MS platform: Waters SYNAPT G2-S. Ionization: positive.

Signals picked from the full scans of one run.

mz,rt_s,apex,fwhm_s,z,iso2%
167.079,697,3.6e2,148,-,-
352.103,697,3.3e2,31,-,-
177.138,697,2.7e2,52,-,-
241.177,697,2.7e2,21,-,-
152.063,697,2.5e2,36,-,-
139.914,697,1.7e2,23,-,-
335.124,700,1.2e3,28,-,-
355.152,700,7.1e2,23,-,-
301.140,700,7.0e2,20,-,-
174.081,700,6.5e2,239,-,-
313.161,700,5.4e2,144,-,-
343.171,700,4.4e2,44,-,-
634.874,700,3.6e2,79,-,-
788.590,700,3.5e2,21,-,-
124.076,700,3.2e2,84,-,-
184.111,700,3.1e2,36,-,-
250.867,700,2.7e2,48,-,-
307.187,700,2.1e2,61,-,-
149.071,700,2.0e2,15,-,-
181.108,705,4.7e2,20,-,-
504.847,705,3.0e2,61,-,-
463.874,705,2.6e2,64,-,-
173.107,705,2.5e2,69,-,-
172.112,705,2.3e2,41,-,-
355.068,708,4.8e2,24,-,-
207.123,708,4.1e2,24,-,-
136.048,708,2.1e2,31,-,-
272.189,708,2.0e2,31,-,-
354.283,712,9.4e2,143,-,-
582.861,712,7.5e2,28,-,-
371.125,712,6.9e2,20,-,-
485.301,712,5.7e2,31,-,-
231.123,712,5.3e2,28,-,-
287.146,712,4.6e2,64,-,-
750.779,712,3.9e2,136,-,-
345.186,712,2.8e2,28,-,-
152.082,712,2.6e2,100,-,-
153.066,712,2.4e2,33,-,-
233.078,717,1.0e3,92,-,-
333.094,717,6.7e2,176,-,-
258.278,717,6.2e2,160,-,-
666.982,717,5.7e2,16,-,-
469.328,717,5.6e2,20,-,-
227.125,717,5.6e2,56,-,-
333.150,717,4.9e2,56,-,-
452.831,717,4.5e2,59,-,-
231.145,717,4.2e2,24,-,-
149.107,717,4.1e2,132,-,-
133.076,717,3.7e2,196,-,-
135.091,717,3.4e2,199,-,-
308.206,717,3.2e2,95,-,-
444.243,717,3.1e2,48,-,-
189.052,717,2.9e2,36,-,-
358.366,717,2.8e2,128,-,-
834.743,717,2.6e2,84,-,-
682.790,717,2.5e2,31,-,-
299.182,717,2.4e2,28,-,-
351.099,720,1.1e3,40,-,-
261.130,720,1.1e3,265,-,-
150.102,720,9.2e2,124,-,-
152.118,720,6.7e2,196,-,-
669.462,720,5.7e2,20,-,-
168.113,720,4.1e2,173,-,-
244.923,720,3.8e2,40,-,-
204.124,720,3.6e2,123,-,-
719.520,720,3.6e2,16,-,-
126.076,720,3.2e2,64,-,-
672.763,720,3.0e2,20,-,-
686.208,720,3.0e2,24,-,-
165.139,720,2.9e2,148,-,-
271.114,720,2.1e2,20,-,-
145.985,720,2.1e2,41,-,-
758.216,725,9.7e2,28,1,60
150.091,725,4.2e2,49,-,-
190.134,725,4.0e2,147,-,-
656.792,725,3.2e2,64,-,-
313.165,725,3.0e2,24,-,-
260.896,725,3.0e2,28,-,-
122.072,725,2.9e2,36,-,-
137.071,725,2.8e2,48,-,-
286.309,725,2.1e2,16,-,-
779.145,728,9.2e2,23,1,58
802.802,728,3.7e2,41,-,-
229.105,728,3.5e2,104,-,-
250.178,728,3.4e2,24,-,-
504.843,728,2.7e2,36,-,-
779.153,733,8.9e2,28,1,60
410.844,733,4.3e2,48,-,-
165.102,733,4.2e2,136,-,-
400.216,733,3.9e2,67,-,-
624.692,733,3.6e2,23,3,-
192.113,733,3.3e2,56,-,-
114.893,733,2.7e2,91,-,-
155.155,733,2.2e2,48,-,-
162.102,736,9.5e2,201,-,-
137.107,736,9.2e2,119,-,-
111.091,736,8.8e2,115,-,-
175.132,736,7.2e2,196,-,-
669.322,736,4.8e2,25,3,-
156.080,736,3.6e2,80,-,-
